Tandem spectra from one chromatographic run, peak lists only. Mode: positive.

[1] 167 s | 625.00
91.0547 <10.7> 112.1123 <27.5> 120.0806 <18.5> 121.0888 <13.8> 123.0834 <13.5> 134.0962 <14.8> 136.0758 <10.0> 138.0560 <12.8> 144.0780 <15.3> 162.1276 <12.6> 177.0950 <12.1> 261.1316 <100.0> 262.1366 <13.9> 275.1111 <17.1>

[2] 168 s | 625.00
91.0546 <9.7> 109.0709 <10.3> 112.1125 <24.3> 120.0809 <17.4> 121.0887 <12.4> 123.0816 <9.7> 134.0967 <12.2> 138.0561 <12.7> 144.0787 <12.0> 162.1280 <10.0> 177.0931 <12.3> 261.1316 <100.0> 262.1360 <15.3> 275.1113 <20.9>

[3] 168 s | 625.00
91.0546 <9.4> 112.1123 <19.7> 120.0803 <16.3> 121.0889 <9.3> 123.0807 <8.1> 134.0956 <9.4> 136.0759 <8.0> 138.0559 <8.7> 144.0792 <11.6> 177.0927 <9.7> 189.0903 <8.0> 261.1317 <100.0> 262.1361 <14.3> 275.1111 <26.1>

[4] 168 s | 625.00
91.0541 <7.8> 112.1126 <19.0> 120.0807 <15.7> 121.0883 <8.0> 123.0825 <10.8> 134.0972 <8.0> 135.0818 <7.8> 136.0755 <9.2> 144.0797 <9.3> 146.0961 <7.3> 217.1035 <7.6> 261.1317 <100.0> 262.1354 <13.7> 275.1111 <29.7>

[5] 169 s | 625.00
91.0547 <7.6> 112.1124 <17.1> 120.0805 <13.6> 121.0877 <7.9> 123.0822 <10.3> 134.0965 <7.2> 135.0824 <8.4> 136.0726 <6.8> 144.0790 <10.8> 146.0952 <6.8> 177.0933 <8.9> 261.1319 <100.0> 262.1360 <14.0> 275.1116 <25.8>

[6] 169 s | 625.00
91.0547 <8.3> 112.1126 <16.8> 120.0805 <12.4> 121.0885 <7.1> 123.0827 <10.8> 134.0964 <6.3> 135.0822 <7.0> 136.0696 <11.0> 144.0791 <9.5> 146.0960 <6.4> 177.0918 <7.2> 261.1317 <100.0> 262.1357 <13.7> 275.1111 <15.4>

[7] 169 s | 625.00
91.0546 <8.4> 112.1127 <15.1> 120.0805 <11.4> 121.0880 <7.1> 123.0821 <9.7> 134.0959 <5.7> 135.0835 <6.0> 136.0757 <5.9> 144.0796 <9.5> 146.0964 <6.0> 177.0931 <7.3> 261.1318 <100.0> 262.1359 <12.9> 275.1117 <7.6>

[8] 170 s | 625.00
91.0550 <7.6> 109.0718 <5.7> 112.1127 <11.1> 120.0803 <9.6> 121.0896 <5.1> 123.0820 <8.3> 134.0976 <4.5> 136.0759 <4.2> 144.0793 <8.1> 146.0960 <4.9> 147.0797 <4.2> 177.0925 <5.8> 261.1320 <100.0> 262.1359 <13.8>

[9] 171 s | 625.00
91.0545 <5.0> 109.0768 <3.7> 112.1127 <9.5> 115.0544 <3.8> 120.0805 <8.7> 122.0959 <3.7> 123.0824 <7.7> 134.0967 <3.9> 143.0766 <5.7> 144.0802 <11.1> 177.0934 <5.7> 261.1320 <100.0> 261.2955 <3.9> 262.1353 <14.3>

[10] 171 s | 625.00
91.0549 <7.2> 109.0750 <9.6> 112.1124 <15.4> 115.0542 <5.9> 120.0809 <13.9> 122.0957 <5.8> 123.0819 <13.3> 134.0972 <7.0> 136.0765 <6.4> 143.0770 <8.1> 144.0798 <17.3> 177.0933 <9.2> 261.1316 <100.0> 262.1355 <13.9>

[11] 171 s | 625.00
91.0547 <16.7> 96.0462 <15.4> 109.0728 <24.1> 112.1125 <33.4> 120.0809 <34.4> 121.0877 <17.6> 122.0965 <16.1> 123.0818 <32.9> 134.0964 <15.8> 136.0769 <14.7> 144.0801 <31.2> 177.0925 <18.0> 261.1319 <100.0> 262.1364 <17.4>

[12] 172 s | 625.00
91.0547 <38.5> 96.0455 <41.8> 109.0735 <42.9> 112.1127 <86.3> 120.0808 <100.0> 121.0877 <39.1> 122.0965 <45.9> 123.0817 <98.1> 134.0968 <45.2> 143.0782 <36.9> 144.0779 <62.5> 147.0801 <35.8> 177.0922 <45.5> 261.1319 <92.1>

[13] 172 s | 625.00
91.0548 <28.7> 96.0456 <30.5> 109.0685 <27.6> 112.1125 <60.8> 120.0809 <100.0> 121.0888 <29.9> 122.0964 <30.2> 123.0820 <75.2> 134.0965 <32.4> 136.0769 <27.1> 143.0793 <24.0> 147.0804 <25.0> 177.0941 <35.4> 455.1531 <25.8>

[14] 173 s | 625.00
77.0389 <24.2> 91.0547 <30.1> 96.0454 <30.9> 112.1125 <65.8> 120.0807 <100.0> 121.0876 <23.7> 122.0965 <28.0> 123.0818 <58.4> 134.0965 <30.2> 136.0760 <26.1> 158.0964 <27.7> 177.0937 <36.0> 189.0889 <24.5> 455.1534 <29.5>

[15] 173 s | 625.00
91.0542 <31.8> 96.0451 <38.8> 112.1124 <80.4> 120.0809 <100.0> 121.0879 <30.6> 122.0965 <32.8> 123.0815 <51.9> 134.0963 <36.0> 136.0761 <31.2> 143.0787 <30.6> 158.0959 <41.0> 177.0918 <40.4> 281.1488 <30.2> 455.1542 <34.5>

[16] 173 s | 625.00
77.0389 <35.8> 91.0551 <42.3> 96.0455 <51.6> 112.1124 <100.0> 120.0808 <97.6> 121.0874 <38.6> 122.0962 <47.8> 123.0826 <50.8> 134.0970 <38.5> 136.0766 <38.3> 143.0779 <41.1> 158.0958 <68.6> 281.1484 <38.0> 455.1537 <51.1>

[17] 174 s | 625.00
91.0545 <43.4> 96.0458 <47.2> 112.1126 <100.0> 115.0548 <36.6> 120.0801 <66.4> 122.0961 <50.0> 123.0824 <53.0> 134.0965 <38.8> 136.0768 <38.3> 143.0771 <47.6> 158.0960 <85.6> 177.0936 <52.0> 281.1483 <36.1> 455.1530 <53.9>

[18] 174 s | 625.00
91.0547 <39.4> 96.0454 <39.9> 112.1126 <93.5> 115.0547 <37.3> 120.0805 <45.5> 122.0963 <46.9> 123.0824 <42.4> 133.0650 <34.9> 134.0963 <32.7> 136.0761 <34.6> 143.0768 <48.3> 158.0964 <100.0> 177.0934 <44.6> 455.1534 <54.8>

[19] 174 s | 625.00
91.0543 <34.4> 96.0453 <42.8> 112.1123 <85.1> 115.0547 <35.5> 120.0812 <37.1> 122.0961 <45.3> 123.0815 <38.2> 134.0970 <31.6> 135.0832 <32.5> 143.0760 <47.2> 158.0962 <100.0> 177.0924 <43.5> 455.1529 <56.5> 511.1429 <39.0>

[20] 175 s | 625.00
91.0545 <37.4> 96.0453 <45.7> 112.1127 <76.5> 115.0547 <35.7> 120.0805 <37.1> 122.0965 <47.1> 123.0827 <37.5> 134.0966 <30.8> 143.0761 <46.0> 158.0963 <100.0> 177.0934 <39.2> 190.1227 <28.8> 455.1540 <56.7> 511.1434 <44.7>

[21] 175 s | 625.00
91.0548 <30.4> 96.0451 <59.2> 112.1124 <70.9> 115.0548 <33.3> 120.0805 <31.5> 122.0964 <41.6> 123.0826 <32.3> 134.0965 <29.8> 143.0758 <42.2> 158.0967 <100.0> 177.0937 <34.2> 190.1236 <29.9> 455.1539 <51.8> 500.2040 <34.3>

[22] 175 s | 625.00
91.0543 <29.5> 96.0453 <71.8> 112.1125 <66.6> 115.0548 <34.3> 120.0805 <30.8> 122.0960 <40.4> 123.0821 <28.5> 134.0968 <26.3> 143.0752 <42.8> 158.0966 <100.0> 177.0954 <28.7> 190.1234 <29.8> 455.1528 <52.3> 500.2040 <36.5>

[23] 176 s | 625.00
91.0545 <28.2> 96.0452 <66.6> 112.1127 <56.6> 115.0548 <33.2> 120.0807 <25.0> 122.0961 <33.4> 123.0817 <25.3> 134.0968 <23.4> 143.0749 <40.3> 158.0969 <100.0> 177.0927 <30.6> 190.1234 <23.5> 455.1536 <45.1> 500.2043 <24.3>

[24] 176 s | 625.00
91.0546 <25.0> 96.0453 <45.3> 112.1125 <47.6> 115.0546 <32.9> 120.0809 <21.8> 122.0966 <24.1> 123.0825 <24.2> 133.0651 <19.2> 136.0769 <19.2> 143.0751 <38.6> 144.0745 <19.3> 158.0966 <100.0> 177.0925 <23.5> 455.1538 <34.8>

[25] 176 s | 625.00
91.0546 <23.8> 96.0454 <30.6> 112.1127 <49.3> 115.0544 <29.8> 120.0810 <21.9> 122.0964 <20.7> 123.0816 <24.7> 133.0654 <21.5> 134.0963 <18.9> 136.0772 <18.9> 143.0749 <41.7> 158.0965 <100.0> 177.0936 <24.9> 455.1535 <33.3>

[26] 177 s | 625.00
91.0547 <30.1> 96.0460 <21.3> 112.1124 <57.2> 115.0547 <33.5> 120.0807 <27.0> 122.0961 <24.0> 123.0825 <30.6> 133.0646 <33.4> 136.0775 <23.7> 143.0752 <43.1> 147.0803 <25.5> 158.0963 <100.0> 177.0904 <24.5> 455.1532 <40.1>

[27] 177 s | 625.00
91.0545 <38.5> 105.0692 <30.6> 112.1125 <80.1> 115.0546 <39.6> 120.0808 <37.3> 122.0954 <33.7> 123.0818 <37.7> 133.0646 <61.9> 136.0771 <32.5> 143.0755 <46.2> 147.0798 <39.6> 158.0962 <100.0> 177.0929 <41.8> 455.1526 <56.1>

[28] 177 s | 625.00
91.0545 <49.9> 105.0692 <38.5> 112.1123 <100.0> 115.0541 <38.5> 120.0807 <46.4> 122.0960 <39.8> 123.0819 <51.7> 133.0646 <81.0> 136.0762 <43.8> 143.0773 <48.8> 147.0811 <58.3> 158.0964 <86.9> 177.0934 <57.5> 455.1533 <82.8>

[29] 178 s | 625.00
91.0547 <45.6> 105.0697 <32.7> 112.1122 <100.0> 120.0803 <42.8> 123.0823 <45.6> 133.0646 <61.3> 136.0762 <37.9> 143.0773 <38.5> 147.0795 <38.4> 152.0710 <36.7> 158.0958 <58.4> 177.0896 <36.2> 267.1133 <34.2> 455.1523 <75.2>

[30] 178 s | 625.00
91.0546 <45.9> 112.1125 <100.0> 120.0808 <45.9> 121.0879 <36.1> 123.0818 <48.5> 133.0652 <50.9> 136.0767 <46.1> 147.0796 <42.4> 158.0964 <41.6> 177.0938 <58.3> 189.0908 <38.2> 267.1149 <39.6> 317.1247 <36.6> 455.1532 <87.5>

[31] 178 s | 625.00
91.0545 <42.0> 109.0686 <36.9> 112.1126 <100.0> 120.0806 <47.6> 121.0880 <44.9> 122.0962 <37.8> 123.0828 <51.0> 133.0645 <38.5> 136.0766 <45.2> 147.0814 <40.4> 158.0956 <36.9> 177.0940 <55.5> 317.1256 <47.2> 455.1533 <92.2>

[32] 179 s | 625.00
91.0546 <38.9> 109.0699 <42.4> 112.1123 <100.0> 120.0801 <43.7> 121.0872 <40.4> 122.0961 <39.5> 123.0827 <46.4> 136.0761 <40.0> 138.0559 <41.4> 177.0926 <53.7> 275.1153 <46.3> 317.1247 <57.9> 319.1369 <35.2> 455.1527 <90.6>

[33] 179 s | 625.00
91.0545 <35.4> 112.1125 <100.0> 120.0806 <43.1> 121.0871 <34.0> 122.0965 <38.2> 123.0830 <46.3> 136.0767 <40.1> 138.0554 <48.1> 177.0930 <49.0> 189.0916 <37.4> 275.1143 <55.5> 281.1490 <35.9> 317.1253 <80.4> 455.1527 <96.2>

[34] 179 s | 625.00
91.0547 <31.4> 112.1125 <84.3> 120.0805 <37.4> 121.0899 <36.2> 122.0960 <32.1> 136.0766 <35.6> 138.0561 <44.8> 177.0931 <39.4> 189.0925 <38.0> 275.1142 <47.4> 281.1483 <30.9> 317.1248 <70.9> 319.1384 <34.2> 455.1537 <100.0>

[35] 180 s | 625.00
91.0544 <31.4> 112.1123 <81.2> 120.0804 <36.6> 121.0899 <35.7> 122.0960 <35.4> 123.0833 <37.7> 136.0768 <33.9> 138.0558 <38.2> 177.0931 <38.1> 189.0920 <33.4> 275.1130 <30.0> 317.1255 <48.3> 319.1381 <36.2> 455.1526 <100.0>

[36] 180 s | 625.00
91.0543 <26.0> 109.0701 <29.8> 112.1128 <75.1> 120.0806 <31.2> 121.0890 <25.0> 122.0959 <25.6> 123.0827 <28.7> 132.0739 <24.4> 134.0963 <23.9> 136.0764 <27.0> 177.0931 <32.6> 189.0903 <24.6> 319.1380 <32.4> 455.1533 <100.0>

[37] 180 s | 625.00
91.0543 <23.9> 109.0705 <28.7> 112.1126 <69.8> 120.0813 <27.1> 121.0877 <22.3> 122.0961 <26.0> 123.0821 <27.3> 135.0823 <23.5> 136.0766 <27.3> 147.0809 <21.0> 188.1436 <25.9> 189.0899 <22.0> 319.1370 <29.5> 455.1528 <100.0>

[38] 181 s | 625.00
91.0548 <20.9> 112.1126 <58.8> 120.0805 <24.7> 121.0897 <23.3> 122.0965 <23.5> 123.0815 <20.2> 135.0822 <18.4> 136.0765 <24.3> 158.0955 <18.6> 177.0933 <24.5> 188.1432 <22.5> 189.0905 <19.1> 319.1367 <32.5> 455.1529 <100.0>

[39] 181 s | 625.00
112.1125 <55.5> 120.0811 <20.9> 121.0891 <21.1> 122.0961 <22.9> 123.0820 <19.3> 136.0765 <22.1> 158.0955 <19.7> 177.0920 <20.2> 188.0940 <19.9> 188.1436 <24.3> 305.1569 <19.4> 319.1380 <32.4> 455.1528 <100.0> 456.1570 <20.5>

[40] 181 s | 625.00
112.1126 <50.9> 120.0809 <20.6> 121.0890 <19.5> 122.0965 <20.8> 123.0837 <18.7> 136.0767 <19.5> 158.0969 <20.1> 177.0927 <19.6> 188.0942 <20.6> 188.1436 <23.9> 305.1580 <23.5> 319.1381 <37.4> 455.1529 <100.0> 456.1573 <19.4>

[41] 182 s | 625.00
77.0390 <22.6> 106.0658 <26.6> 109.0688 <18.1> 112.1123 <49.1> 120.0803 <19.3> 122.0968 <17.9> 130.0523 <22.7> 136.0771 <17.7> 188.0943 <23.7> 188.1432 <22.1> 305.1577 <27.3> 319.1375 <36.1> 455.1529 <100.0> 456.1557 <19.6>

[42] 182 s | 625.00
77.0391 <27.8> 79.0550 <19.5> 84.0448 <14.6> 106.0656 <36.5> 112.1126 <41.9> 120.0810 <14.5> 124.0766 <17.8> 130.0521 <31.0> 177.0934 <15.5> 188.1440 <19.1> 305.1574 <29.8> 319.1369 <26.9> 455.1529 <100.0> 456.1566 <18.2>

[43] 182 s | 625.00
77.0392 <34.9> 79.0548 <22.2> 84.0449 <17.9> 100.1128 <12.9> 106.0658 <49.6> 112.1128 <29.7> 124.0768 <22.0> 130.0515 <33.3> 188.1440 <14.7> 212.1290 <14.9> 305.1584 <29.2> 319.1380 <20.3> 455.1536 <100.0> 456.1568 <19.5>

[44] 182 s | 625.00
77.0390 <44.8> 79.0546 <26.2> 84.0449 <21.4> 100.1127 <15.4> 106.0656 <64.8> 112.1125 <22.7> 124.0763 <25.8> 130.0511 <38.8> 188.1436 <13.5> 212.1287 <17.3> 305.1578 <29.5> 319.1380 <18.5> 455.1533 <100.0> 456.1567 <19.8>

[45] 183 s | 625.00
77.0392 <65.9> 79.0547 <42.6> 84.0451 <30.4> 100.1125 <20.2> 106.0657 <100.0> 112.1129 <22.7> 124.0763 <39.0> 130.0510 <54.5> 212.1292 <25.5> 229.1551 <15.4> 305.1579 <43.6> 319.1372 <23.8> 455.1530 <91.2> 456.1569 <18.1>

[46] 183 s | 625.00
77.0390 <66.4> 79.0545 <39.5> 84.0450 <27.5> 100.1125 <19.3> 106.0657 <100.0> 107.0689 <9.6> 112.1125 <16.1> 124.0764 <36.9> 130.0508 <51.6> 212.1284 <23.0> 229.1552 <13.5> 305.1577 <42.1> 319.1376 <19.9> 455.1526 <47.1>

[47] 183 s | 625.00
77.0391 <66.0> 79.0548 <40.4> 84.0449 <26.6> 100.1126 <17.5> 106.0658 <100.0> 107.0692 <8.5> 112.1125 <13.3> 124.0765 <36.9> 130.0508 <47.7> 212.1290 <21.8> 229.1547 <12.5> 305.1581 <45.2> 319.1375 <15.1> 455.1528 <20.4>

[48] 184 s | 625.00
77.0391 <65.9> 79.0546 <41.4> 84.0449 <26.9> 100.1125 <19.2> 106.0656 <100.0> 107.0689 <9.1> 112.1124 <12.9> 124.0762 <37.5> 130.0506 <47.6> 212.1286 <21.3> 229.1544 <11.8> 305.1579 <54.3> 319.1375 <11.3> 455.1527 <9.3>

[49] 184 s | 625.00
77.0390 <65.1> 79.0547 <40.6> 84.0451 <27.2> 100.1124 <19.0> 106.0656 <100.0> 107.0692 <9.6> 112.1126 <13.9> 124.0764 <38.6> 130.0504 <51.0> 212.1284 <21.9> 229.1545 <11.0> 305.1573 <63.0> 306.1626 <9.2> 319.1371 <8.4>

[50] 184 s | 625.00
77.0390 <64.6> 79.0546 <40.1> 84.0449 <30.8> 100.1125 <21.5> 106.0657 <100.0> 107.0694 <9.8> 112.1126 <14.6> 124.0761 <36.8> 130.0508 <56.2> 212.1284 <25.7> 229.1545 <13.4> 305.1578 <73.6> 306.1621 <10.5> 319.1375 <7.7>

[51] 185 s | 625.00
77.0390 <66.7> 79.0547 <41.3> 83.0860 <7.9> 84.0447 <35.5> 100.1125 <24.6> 106.0656 <100.0> 107.0692 <9.3> 112.1124 <15.3> 124.0760 <37.2> 130.0505 <65.0> 212.1287 <29.2> 229.1548 <14.4> 305.1577 <77.4> 306.1616 <11.3>

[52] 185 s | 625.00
77.0390 <68.2> 79.0546 <42.9> 83.0861 <8.8> 84.0448 <39.9> 100.1125 <27.5> 106.0655 <100.0> 107.0692 <9.4> 112.1123 <11.8> 124.0761 <37.7> 130.0504 <72.2> 212.1285 <32.5> 229.1546 <17.1> 305.1577 <74.5> 306.1615 <10.1>

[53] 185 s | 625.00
77.0390 <66.4> 79.0546 <44.3> 84.0448 <37.2> 85.0294 <7.7> 100.1125 <26.0> 106.0658 <100.0> 107.0688 <9.0> 112.1123 <9.8> 124.0763 <38.6> 130.0504 <68.9> 212.1289 <30.5> 229.1553 <16.7> 305.1578 <63.6> 306.1618 <9.0>

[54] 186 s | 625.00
77.0392 <67.9> 79.0548 <44.6> 84.0449 <29.5> 85.0297 <6.4> 100.1127 <21.0> 106.0659 <100.0> 107.0691 <9.7> 112.1124 <7.9> 124.0763 <38.8> 130.0505 <56.5> 212.1286 <23.8> 229.1552 <13.6> 305.1580 <59.9> 306.1620 <8.5>

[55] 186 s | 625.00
77.0391 <66.6> 79.0547 <45.1> 84.0448 <21.3> 100.1126 <15.4> 106.0658 <100.0> 107.0690 <9.5> 112.1125 <8.5> 124.0763 <39.3> 130.0506 <40.9> 212.1289 <18.4> 229.1549 <10.4> 305.1579 <67.0> 306.1624 <9.4> 319.1381 <6.8>

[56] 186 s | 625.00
77.0391 <68.3> 79.0547 <44.0> 84.0449 <16.9> 100.1127 <11.6> 106.0659 <100.0> 107.0691 <9.2> 112.1127 <11.3> 124.0763 <38.8> 130.0509 <31.7> 212.1290 <14.5> 229.1551 <8.2> 305.1582 <89.7> 306.1622 <12.6> 319.1378 <8.1>

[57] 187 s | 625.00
77.0391 <44.2> 79.0547 <26.5> 84.0448 <8.9> 100.1127 <7.0> 106.0657 <67.3> 107.0690 <6.3> 112.1125 <13.0> 124.0764 <25.0> 130.0509 <17.8> 212.1289 <8.7> 305.1580 <100.0> 306.1622 <14.2> 319.1370 <8.6> 393.2472 <5.6>

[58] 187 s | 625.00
77.0392 <20.4> 79.0548 <13.3> 106.0658 <30.8> 112.1128 <14.1> 120.0804 <4.6> 121.0889 <5.1> 123.0826 <5.1> 124.0770 <12.1> 130.0517 <9.4> 177.0934 <5.4> 305.1582 <100.0> 306.1621 <14.1> 319.1379 <10.6> 393.2474 <5.4>

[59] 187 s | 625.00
77.0391 <8.9> 79.0548 <5.9> 106.0659 <13.1> 112.1125 <12.5> 121.0890 <5.4> 123.0823 <5.1> 124.0768 <5.9> 130.0526 <5.8> 177.0938 <5.4> 261.1312 <5.2> 305.1581 <100.0> 306.1625 <14.4> 319.1373 <15.6> 393.2472 <6.5>

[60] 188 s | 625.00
77.0389 <5.2> 106.0657 <6.4> 109.0722 <5.0> 112.1124 <12.2> 120.0812 <4.7> 121.0887 <6.2> 122.0965 <5.0> 123.0817 <5.4> 177.0933 <4.6> 261.1316 <6.7> 305.1579 <100.0> 306.1622 <13.9> 319.1375 <21.7> 393.2475 <7.0>

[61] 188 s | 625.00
106.0658 <4.2> 109.0708 <4.1> 112.1126 <10.0> 120.0807 <4.7> 121.0891 <6.2> 122.0960 <4.4> 123.0828 <4.8> 177.0927 <4.1> 261.1317 <5.7> 305.1583 <100.0> 306.1622 <14.4> 319.1376 <18.5> 393.2469 <7.1> 455.1524 <4.2>

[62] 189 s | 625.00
109.0711 <3.9> 112.1125 <10.5> 120.0813 <4.3> 121.0897 <5.9> 122.0963 <4.2> 138.0662 <3.7> 150.0800 <3.8> 177.0938 <3.7> 188.1440 <4.1> 305.1584 <100.0> 305.3351 <4.0> 306.1620 <15.6> 393.2473 <8.9> 425.1428 <4.3>

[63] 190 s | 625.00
91.0546 <6.5> 109.0706 <7.6> 112.1125 <20.2> 120.0808 <8.0> 121.0892 <11.4> 122.0963 <8.0> 123.0820 <6.7> 150.0798 <10.1> 177.0931 <6.3> 305.1577 <100.0> 306.1621 <14.3> 387.2229 <6.1> 393.2475 <19.9> 425.1426 <10.9>

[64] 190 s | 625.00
91.0549 <17.5> 112.1127 <54.2> 120.0808 <21.0> 121.0897 <31.7> 122.0961 <19.2> 123.0818 <18.3> 136.0772 <14.8> 150.0806 <23.8> 177.0919 <15.3> 305.1577 <100.0> 306.1628 <16.5> 393.2479 <69.3> 394.2490 <13.4> 425.1433 <30.9>

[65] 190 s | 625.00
91.0548 <23.2> 112.1124 <77.0> 120.0807 <29.8> 121.0888 <36.7> 122.0960 <24.5> 123.0818 <22.9> 136.0764 <17.9> 138.0920 <15.7> 177.0929 <21.6> 213.1165 <16.7> 305.1577 <48.5> 393.2475 <100.0> 394.2505 <20.2> 425.1429 <46.2>

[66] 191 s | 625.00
91.0546 <30.2> 112.1125 <100.0> 120.0805 <39.1> 121.0894 <41.7> 122.0966 <27.2> 123.0816 <28.8> 136.0766 <21.7> 177.0937 <27.6> 212.1075 <27.7> 213.1155 <36.3> 228.1382 <26.1> 305.1580 <22.1> 393.2472 <97.0> 425.1425 <73.8>

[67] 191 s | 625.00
91.0546 <29.2> 109.0704 <28.5> 112.1126 <100.0> 120.0809 <35.5> 121.0895 <32.6> 122.0966 <21.9> 123.0821 <27.7> 136.0769 <21.0> 177.0929 <26.4> 212.1087 <31.8> 213.1161 <40.9> 228.1387 <29.7> 393.2478 <57.6> 425.1430 <93.5>

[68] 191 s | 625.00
91.0549 <31.7> 112.1125 <97.5> 120.0808 <31.2> 121.0903 <24.9> 122.0963 <17.8> 123.0818 <26.9> 136.0767 <18.6> 177.0930 <23.6> 212.1075 <24.0> 213.1161 <31.5> 228.1387 <24.0> 393.2466 <26.7> 425.1426 <100.0> 426.1467 <18.1>

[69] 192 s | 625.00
91.0546 <26.6> 109.0715 <26.8> 112.1127 <96.5> 120.0806 <23.1> 121.0879 <13.8> 123.0819 <23.6> 134.0972 <14.0> 136.0773 <18.1> 147.0785 <14.4> 177.0933 <19.9> 213.1162 <19.5> 393.2478 <14.0> 425.1428 <100.0> 426.1474 <21.2>

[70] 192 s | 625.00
91.0548 <24.5> 109.0669 <12.7> 112.1126 <94.1> 120.0808 <19.4> 122.0967 <12.1> 123.0821 <19.6> 124.0778 <11.8> 126.0648 <12.5> 136.0767 <13.7> 147.0807 <12.2> 177.0936 <19.6> 280.1901 <12.0> 425.1429 <100.0> 426.1468 <18.9>

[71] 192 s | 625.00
91.0545 <22.9> 109.0671 <13.0> 109.0765 <11.2> 112.1125 <76.6> 120.0809 <17.0> 122.0966 <11.5> 123.0818 <20.1> 126.0655 <13.3> 135.0816 <11.1> 136.0771 <13.2> 177.0932 <16.3> 280.1911 <12.6> 425.1424 <100.0> 426.1461 <19.0>

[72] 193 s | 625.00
84.0552 <9.7> 91.0547 <21.2> 109.0730 <25.5> 112.1123 <56.8> 120.0805 <13.5> 123.0810 <16.0> 126.0660 <12.0> 135.0818 <10.8> 136.0767 <10.6> 177.0934 <13.8> 280.1907 <14.6> 403.1586 <10.3> 425.1425 <100.0> 426.1469 <18.6>

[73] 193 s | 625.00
91.0548 <21.8> 109.0719 <21.3> 112.1126 <42.7> 120.0806 <13.2> 123.0818 <16.3> 126.0644 <10.0> 127.0413 <13.0> 136.0769 <10.3> 177.0944 <14.0> 280.1909 <17.2> 403.1591 <12.9> 425.1429 <100.0> 426.1467 <19.4> 455.1190 <16.7>

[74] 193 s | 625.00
91.0545 <22.4> 109.0755 <11.8> 112.1125 <34.0> 120.0803 <11.3> 123.0812 <15.3> 127.0404 <14.2> 136.0772 <10.9> 177.0915 <11.8> 191.1670 <11.1> 280.1911 <18.8> 425.1428 <100.0> 426.1464 <20.1> 455.1190 <21.4> 511.1439 <10.5>

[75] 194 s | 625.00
91.0545 <21.9> 109.0680 <10.0> 112.1128 <29.7> 120.0808 <11.6> 123.0817 <13.9> 127.0409 <12.0> 147.0799 <9.6> 177.0911 <9.7> 191.1674 <10.9> 280.1911 <19.8> 425.1431 <100.0> 426.1471 <19.0> 455.1192 <15.8> 511.1447 <11.3>

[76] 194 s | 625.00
91.0546 <21.3> 109.0751 <8.5> 112.1126 <25.7> 120.0810 <9.6> 123.0820 <13.5> 135.0816 <8.1> 136.0767 <8.6> 147.0813 <10.5> 177.0930 <11.2> 191.1674 <11.3> 280.1909 <19.8> 425.1426 <100.0> 426.1462 <19.4> 511.1435 <15.5>

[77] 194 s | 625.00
91.0545 <19.1> 112.1125 <22.8> 120.0811 <9.7> 123.0818 <10.9> 135.0828 <7.8> 136.0768 <8.9> 147.0790 <7.7> 177.0942 <10.8> 189.0896 <7.7> 191.1672 <12.2> 280.1909 <18.8> 425.1428 <100.0> 426.1462 <19.5> 511.1437 <26.4>

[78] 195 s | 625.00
91.0546 <17.5> 112.1126 <21.4> 120.0809 <9.7> 122.0963 <7.1> 123.0820 <11.3> 135.0824 <7.6> 136.0769 <8.1> 191.1673 <12.7> 280.1908 <19.5> 393.2463 <8.6> 425.1426 <100.0> 426.1467 <19.2> 511.1433 <40.4> 512.1462 <8.8>

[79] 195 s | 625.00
91.0546 <15.4> 112.1124 <20.3> 120.0801 <7.9> 123.0823 <10.6> 136.0771 <7.5> 177.0923 <8.9> 184.0740 <7.6> 191.1671 <12.6> 280.1908 <21.3> 393.2474 <8.3> 425.1423 <100.0> 426.1464 <20.2> 511.1433 <40.6> 512.1459 <8.3>

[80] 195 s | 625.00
91.0546 <14.8> 112.1123 <20.6> 120.0807 <7.3> 123.0811 <8.8> 135.0828 <7.7> 136.0764 <7.2> 177.0942 <9.4> 184.0738 <11.1> 191.1664 <12.4> 280.1908 <21.7> 393.2470 <9.6> 425.1420 <100.0> 426.1452 <18.7> 511.1426 <26.7>

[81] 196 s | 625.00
91.0546 <11.7> 104.1074 <6.1> 109.0679 <5.5> 112.1129 <16.0> 123.0826 <7.4> 177.0927 <6.6> 184.0747 <9.8> 191.1672 <10.6> 280.1906 <17.8> 393.2466 <7.7> 425.1421 <100.0> 426.1461 <18.7> 441.1118 <5.9> 511.1433 <10.2>

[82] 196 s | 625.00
91.0547 <9.6> 112.1126 <11.3> 120.0814 <3.6> 123.0824 <4.6> 177.0936 <4.5> 184.0742 <6.4> 191.1672 <7.6> 280.1914 <11.9> 393.2466 <5.6> 425.1424 <100.0> 426.1459 <19.0> 427.1470 <3.7> 435.1851 <3.6> 441.1120 <6.2>

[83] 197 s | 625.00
91.0548 <8.2> 112.1126 <9.9> 120.0808 <3.5> 123.0821 <4.7> 135.0828 <3.5> 169.0843 <3.5> 177.0927 <4.4> 191.1671 <7.4> 280.1916 <12.1> 363.1652 <3.7> 393.2477 <16.7> 425.1428 <100.0> 426.1462 <18.9> 441.1129 <5.4>

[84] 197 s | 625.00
91.0547 <10.6> 112.1125 <17.1> 123.0822 <8.0> 177.0942 <6.8> 191.1674 <13.6> 280.1917 <21.7> 323.1615 <8.0> 363.1644 <7.5> 393.2479 <30.7> 394.2509 <6.2> 425.1431 <100.0> 426.1470 <18.5> 441.1151 <6.1> 461.2009 <6.6>

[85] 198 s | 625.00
91.0546 <23.5> 112.1126 <38.0> 120.0810 <12.8> 123.0819 <17.7> 177.0930 <16.8> 191.1673 <35.6> 277.1560 <13.4> 280.1914 <53.1> 323.1611 <25.4> 363.1646 <21.0> 393.2480 <52.6> 425.1429 <100.0> 426.1462 <19.4> 461.2005 <16.8>

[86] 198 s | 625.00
91.0545 <37.0> 110.0966 <23.7> 112.1127 <61.8> 123.0823 <28.8> 177.0938 <26.6> 191.1673 <68.8> 277.1564 <21.8> 280.1914 <100.0> 288.0920 <22.4> 323.1614 <46.9> 363.1639 <38.5> 393.2473 <45.3> 425.1430 <65.1> 461.2003 <29.8>

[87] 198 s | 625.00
91.0548 <36.6> 110.0967 <21.4> 112.1125 <50.6> 123.0821 <23.0> 180.1028 <20.5> 191.1673 <66.3> 198.1130 <22.2> 280.1914 <100.0> 281.1942 <19.7> 288.0906 <19.3> 323.1606 <28.1> 363.1638 <35.2> 425.1431 <22.0> 461.2005 <29.5>

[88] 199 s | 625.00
91.0548 <32.8> 109.0878 <19.6> 110.0966 <20.5> 112.1124 <42.8> 123.0827 <20.3> 180.1026 <20.1> 191.1671 <65.1> 192.1727 <18.3> 198.1131 <20.2> 280.1911 <100.0> 281.1941 <19.1> 349.1838 <23.2> 363.1630 <31.0> 461.1996 <34.8>

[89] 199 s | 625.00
91.0546 <30.6> 109.0886 <21.2> 110.0968 <20.8> 112.1124 <38.8> 123.0817 <17.6> 180.1021 <19.4> 191.1672 <67.0> 192.1730 <18.7> 198.1129 <18.5> 280.1913 <100.0> 281.1942 <17.7> 349.1837 <32.0> 363.1632 <33.5> 461.2005 <41.6>

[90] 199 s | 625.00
91.0546 <28.4> 109.0880 <21.9> 110.0962 <20.7> 112.1125 <43.8> 123.0823 <20.1> 180.1021 <18.1> 191.1672 <69.0> 192.1727 <19.4> 198.1125 <19.6> 280.1912 <100.0> 281.1939 <19.1> 349.1832 <51.7> 363.1632 <40.7> 461.1999 <47.7>

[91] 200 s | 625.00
91.0548 <27.6> 109.0882 <19.9> 110.0972 <19.2> 112.1127 <56.4> 123.0820 <26.3> 180.1026 <20.7> 191.1676 <64.5> 192.1735 <19.3> 198.1130 <19.1> 280.1916 <100.0> 281.1932 <20.2> 349.1843 <96.1> 363.1638 <61.3> 461.2001 <58.1>

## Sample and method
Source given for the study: cover crops
Setting: hydroponic
Material: root exudate
Method: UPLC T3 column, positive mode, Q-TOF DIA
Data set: CoverCrop RootExudates LCMS/MS DIA
